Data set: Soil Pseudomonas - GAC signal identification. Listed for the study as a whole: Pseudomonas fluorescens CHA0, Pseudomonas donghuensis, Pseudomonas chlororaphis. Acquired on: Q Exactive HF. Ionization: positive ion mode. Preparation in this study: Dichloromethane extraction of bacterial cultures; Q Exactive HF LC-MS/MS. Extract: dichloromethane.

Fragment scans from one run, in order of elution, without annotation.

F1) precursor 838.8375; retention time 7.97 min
>20%: 90.9770,158.9639,226.9511
5-20%: 362.9256,430.9131
<5%: 204.1696,223.2289,226.9255,294.9396,520.8929

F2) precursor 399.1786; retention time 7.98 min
>20%: 142.9387,399.1788
5-20%: 225.0116,225.0318,235.0666
<5%: 60.8922,100.9924,112.0499

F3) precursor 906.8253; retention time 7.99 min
>20%: 90.9771,158.9639,226.9513
5-20%: 362.9254,430.9128
<5%: 218.9841,219.0098,294.9402,303.3189

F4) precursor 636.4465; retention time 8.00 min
>20%: 90.9770,158.9641,226.9515,430.2827,431.2869,580.3837
5-20%: 77.9775,91.9802,92.9809,101.1365,159.9674,227.9543,228.1486,228.9554,229.1508,303.3115,303.3510,434.4656,579.3777,636.4453

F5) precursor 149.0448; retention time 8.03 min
>20%: 73.0471,75.0266,91.0576,93.0370,121.0279,149.0441

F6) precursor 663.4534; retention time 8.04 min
>20%: 57.0706,327.0779,383.1406,439.2025,495.2657,551.3269
5-20%: 495.1902,607.3870
<5%: 101.0278,198.9196,247.8305,287.2993,299.7137,301.1655,316.7483,351.8946

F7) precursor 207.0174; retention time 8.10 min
>20%: 115.9641,133.9745
5-20%: 116.9719,165.1134,184.0013
<5%: 83.0610,156.9913,165.9912

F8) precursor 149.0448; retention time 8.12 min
>20%: 73.0472,91.0579,93.0371,121.0283,121.0387,149.0445
5-20%: 65.0387,75.0264,133.1547,134.1548

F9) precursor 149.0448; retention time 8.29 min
>20%: 73.0473,75.0265,91.0578,93.0374,121.0282,149.0444
5-20%: 58.0319,65.0391,91.0848

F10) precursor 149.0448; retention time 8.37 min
>20%: 73.0473,75.0266,91.0578,93.0371,121.0285,149.0445
5-20%: 50.9978,65.0393,113.9640,136.8440

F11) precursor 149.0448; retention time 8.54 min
>20%: 73.0472,75.0266,91.0576,93.0367,115.9697,121.0283,149.0447
5-20%: 65.0391,75.8759,107.9068,117.8433,143.9258

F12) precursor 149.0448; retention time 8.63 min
>20%: 73.0471,75.0265,91.0578,93.0372,121.0282,149.0447
5-20%: 65.0389,92.8951,107.9052,115.9696,143.9272

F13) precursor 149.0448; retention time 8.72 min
>20%: 73.0472,75.0265,91.0578,93.0372,121.0286,149.0449
5-20%: 65.0389,107.9061,115.9702,121.0654,143.9279

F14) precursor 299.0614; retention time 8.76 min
>20%: 285.0274,299.0614
5-20%: 52.9866,64.0066,66.9312,73.0475,76.0685,91.0577,106.0042,268.9990,283.0284

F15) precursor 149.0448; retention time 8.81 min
>20%: 73.0472,75.0266,91.0577,93.0372,121.0285,149.0446
5-20%: 65.0390,115.9702,121.0644,126.1490,143.9270

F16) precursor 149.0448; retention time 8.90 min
>20%: 73.0475,75.0265,91.0578,93.0373,121.0284,149.0448
5-20%: 73.0512,107.9059,116.9664

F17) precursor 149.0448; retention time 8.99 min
>20%: 73.0473,75.0267,91.0578,93.0370,121.0287,149.0442
5-20%: 93.0705,115.9700,116.9662,133.0152,143.9792

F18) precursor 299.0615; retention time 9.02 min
>20%: 283.0294,285.0285,299.0611
5-20%: 91.0577,221.1118,268.9954

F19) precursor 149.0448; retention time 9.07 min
>20%: 73.0473,75.0266,91.0577,93.0372,121.0284,149.0449
5-20%: 65.0392,107.9060,116.9665,119.0666

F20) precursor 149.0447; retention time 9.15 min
>20%: 73.0473,75.0266,91.0578,93.0372,121.0284,149.0445
5-20%: 52.9991,65.0393,115.9702,121.0378

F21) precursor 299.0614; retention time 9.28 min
>20%: 285.0274,299.0613
5-20%: 91.0575,221.0889,221.1113,266.9979,268.9973,283.0273
<5%: 73.0475,219.8922,227.0394,240.0928,263.3072

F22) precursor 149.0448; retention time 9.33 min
>20%: 73.0472,75.0268,91.0577,93.0372,121.0283,149.0443
5-20%: 65.0389,65.9919,79.9496,91.0270,121.0654

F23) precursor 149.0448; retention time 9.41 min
>20%: 73.0473,75.0267,91.0577,93.0369,121.0286,149.0448
5-20%: 65.0390,115.9697

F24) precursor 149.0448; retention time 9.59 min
>20%: 73.0473,75.0266,91.0578,93.0372,121.0287,149.0448
5-20%: 115.9703,121.0647

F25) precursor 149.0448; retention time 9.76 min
>20%: 73.0473,75.0266,91.0576,93.0372,121.0282,149.0450
5-20%: 82.0387,87.9115,121.0654

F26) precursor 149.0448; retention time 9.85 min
>20%: 73.0474,75.0266,91.0577,93.0372,121.0282,149.0445
5-20%: 62.9581,115.9699,121.0648,136.0007
